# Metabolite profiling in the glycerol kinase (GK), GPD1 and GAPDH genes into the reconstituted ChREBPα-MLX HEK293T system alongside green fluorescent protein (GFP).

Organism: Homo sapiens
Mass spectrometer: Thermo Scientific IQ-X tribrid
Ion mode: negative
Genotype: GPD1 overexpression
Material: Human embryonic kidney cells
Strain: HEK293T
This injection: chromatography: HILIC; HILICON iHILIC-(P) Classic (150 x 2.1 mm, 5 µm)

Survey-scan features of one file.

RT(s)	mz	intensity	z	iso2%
89	325.165	7.9e4	-	-
89	203.128	7.9e4	-	-
89	85.029	7.6e4	-	-
89	327.145	7.6e4	-	-
89	137.940	7.5e4	-	-
89	295.155	7.3e4	-	-
89	341.160	7.3e4	-	-
89	257.176	7.2e4	-	-
89	285.170	6.7e4	-	-
89	327.181	6.6e4	-	-
89	241.072	6.4e4	-	-
89	149.994	6.4e4	-	-
89	231.123	6.2e4	-	-
89	131.062	6.1e4	-	-
89	265.108	6.1e4	-	-
89	313.129	6.0e4	-	-
89	93.035	5.7e4	-	-
89	341.197	5.5e4	-	-
89	273.171	5.2e4	-	-
89	309.134	5.1e4	-	-
89	355.176	4.9e4	-	-
89	343.212	4.9e4	-	-
89	287.186	4.8e4	-	-
89	323.150	4.6e4	-	-
89	339.145	4.6e4	-	-
89	329.233	4.5e4	-	-
89	371.207	4.3e4	-	-
89	118.958	4.1e4	-	-
89	217.144	4.0e4	-	-
89	325.129	3.8e4	-	-
89	343.176	3.7e4	-	-
89	140.939	3.3e4	-	-
89	301.202	3.1e4	-	-
89	387.202	2.6e4	-	-
90	211.097	1.8e5	-	-
90	87.045	1.4e5	-	-
90	498.289	1.4e5	-	-
90	178.027	1.2e5	-	-
90	167.108	6.7e4	-	-
90	272.123	2.4e4	-	-
92	287.223	6.5e4	-	-
93	229.108	2.2e5	1	-
93	125.024	2.6e4	-	-
95	764.523	1.2e5	-	-
95	722.513	1.1e5	-	-
95	178.087	4.6e4	-	-
95	197.118	4.4e4	-	-
95	299.223	2.2e4	-	-
96	257.103	2.0e5	1	-
96	714.508	1.6e5	-	-
96	742.539	1.4e5	1	-
96	172.991	1.4e5	-	-
96	182.046	1.3e5	-	-
96	229.072	1.0e5	-	-
96	186.077	1.0e5	-	-
96	218.049	9.8e4	-	-
96	738.508	8.2e4	-	-
96	107.025	8.0e4	-	-
96	359.171	7.1e4	-	-
96	174.059	6.6e4	-	-
96	181.123	3.6e4	-	-
96	395.257	3.5e4	-	-
96	131.035	3.3e4	-	-
96	297.098	3.0e4	-	-
96	256.127	2.9e4	-	-
96	99.082	2.4e4	-	-
96	168.103	2.2e4	-	-
96	347.171	2.2e4	-	-
96	277.129	2.0e4	-	-
96	315.109	1.7e4	-	-
98	244.906	2.4e5	-	-
98	142.087	2.2e5	-	-
98	522.284	2.1e5	1	-
98	242.176	2.1e5	-	-
98	103.999	1.9e5	-	-
98	310.877	1.9e5	-	-
98	166.957	1.8e5	-	-
98	134.895	1.6e5	-	-
98	179.056	1.4e5	-	-
98	175.098	1.4e5	-	-
98	619.288	1.4e5	-	-
98	346.056	1.3e5	-	-
98	151.038	1.3e5	-	-
98	213.113	1.2e5	-	-
98	118.051	1.2e5	-	-
98	239.092	1.1e5	-	-
98	171.960	1.0e5	-	-
98	155.108	9.6e4	-	-
98	201.150	9.5e4	-	-
98	85.029	8.8e4	-	-
98	621.303	8.8e4	-	-
98	273.098	8.6e4	-	-
98	269.103	8.1e4	-	-
98	281.101	7.8e4	-	-
98	146.046	6.5e4	-	-
98	111.020	6.4e4	-	-
98	133.014	6.2e4	-	-
98	137.097	6.1e4	-	-
98	260.880	5.8e4	-	-
98	237.932	4.9e4	-	-
